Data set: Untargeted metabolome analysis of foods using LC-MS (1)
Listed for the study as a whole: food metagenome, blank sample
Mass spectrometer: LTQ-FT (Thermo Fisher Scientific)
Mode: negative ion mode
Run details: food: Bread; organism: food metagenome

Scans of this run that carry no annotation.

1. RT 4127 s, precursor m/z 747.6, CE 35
[687.8, 28]
[688.6, 100]

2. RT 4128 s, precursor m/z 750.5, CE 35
[689.9, 3]
[690.7, 54]
[691.5, 100]

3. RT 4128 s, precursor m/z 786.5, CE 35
[279.3, 4]
[281.3, 3]
[282.8, 2]
[283.4, 4]
[415.3, 3]
[417.3, 7]
[419.3, 16]
[420.3, 4]
[437.4, 3]
[699.5, 100]
[700.4, 64]

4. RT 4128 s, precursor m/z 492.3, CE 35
[152.9, 14]
[171.1, 4]
[277.3, 2]
[294.3, 3]
[295.3, 22]
[418.2, 23]
[419.2, 2]
[454.2, 44]
[456.1, 100]
[457.1, 6]

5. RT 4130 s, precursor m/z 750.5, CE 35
[690.6, 19]
[691.5, 100]

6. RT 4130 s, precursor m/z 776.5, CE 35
[716.4, 100]

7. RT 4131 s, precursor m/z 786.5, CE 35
[281.5, 3]
[283.4, 7]
[415.3, 4]
[417.3, 7]
[418.4, 2]
[419.3, 12]
[420.4, 4]
[436.7, 3]
[437.4, 2]
[699.5, 100]
[700.4, 53]

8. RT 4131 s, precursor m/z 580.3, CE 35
[520.3, 100]

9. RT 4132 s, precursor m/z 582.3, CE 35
[522.3, 100]

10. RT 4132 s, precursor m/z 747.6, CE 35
[687.6, 100]

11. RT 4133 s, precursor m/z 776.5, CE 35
[688.8, 3]
[716.4, 100]

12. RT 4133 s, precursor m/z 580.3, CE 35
[520.4, 100]

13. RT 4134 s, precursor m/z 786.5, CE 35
[279.3, 3]
[281.3, 3]
[283.4, 8]
[415.3, 3]
[417.4, 6]
[418.6, 4]
[419.4, 15]
[420.4, 5]
[437.3, 3]
[699.5, 98]
[700.5, 100]

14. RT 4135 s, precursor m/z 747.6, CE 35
[687.6, 100]

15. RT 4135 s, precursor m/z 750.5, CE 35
[689.0, 5]
[689.8, 55]
[690.5, 100]

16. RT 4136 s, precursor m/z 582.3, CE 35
[521.7, 11]
[522.4, 100]

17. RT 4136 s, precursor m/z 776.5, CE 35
[716.4, 100]

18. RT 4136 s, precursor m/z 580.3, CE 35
[520.4, 100]

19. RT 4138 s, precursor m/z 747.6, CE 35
[687.6, 100]

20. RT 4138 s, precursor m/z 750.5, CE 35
[227.3, 2]
[689.7, 65]
[690.5, 100]

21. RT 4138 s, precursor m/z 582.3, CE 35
[522.3, 100]

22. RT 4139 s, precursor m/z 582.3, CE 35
[522.4, 100]
[523.3, 41]

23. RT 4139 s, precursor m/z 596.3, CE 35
[293.3, 20]
[307.3, 4]
[447.2, 6]
[473.3, 3]
[518.3, 35]
[532.5, 14]
[536.2, 100]

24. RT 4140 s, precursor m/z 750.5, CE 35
[689.8, 90]
[690.5, 100]

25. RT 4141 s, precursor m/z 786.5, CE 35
[279.4, 3]
[281.4, 3]
[283.3, 5]
[415.3, 2]
[417.3, 5]
[419.3, 15]
[437.3, 3]
[699.5, 100]

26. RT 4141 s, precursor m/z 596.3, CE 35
[293.3, 19]
[307.2, 4]
[447.2, 6]
[449.2, 3]
[473.2, 3]
[518.4, 47]
[532.3, 11]
[535.7, 16]
[536.4, 100]

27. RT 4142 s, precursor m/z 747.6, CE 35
[687.9, 5]
[688.9, 16]
[689.6, 100]

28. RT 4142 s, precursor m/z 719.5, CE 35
[659.5, 100]

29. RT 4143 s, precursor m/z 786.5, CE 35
[279.3, 2]
[281.4, 3]
[283.3, 6]
[415.2, 3]
[417.4, 5]
[419.3, 14]
[437.2, 4]
[699.4, 100]

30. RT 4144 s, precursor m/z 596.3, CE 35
[293.3, 19]
[307.4, 4]
[447.3, 5]
[473.3, 4]
[518.3, 48]
[532.3, 12]
[536.2, 100]
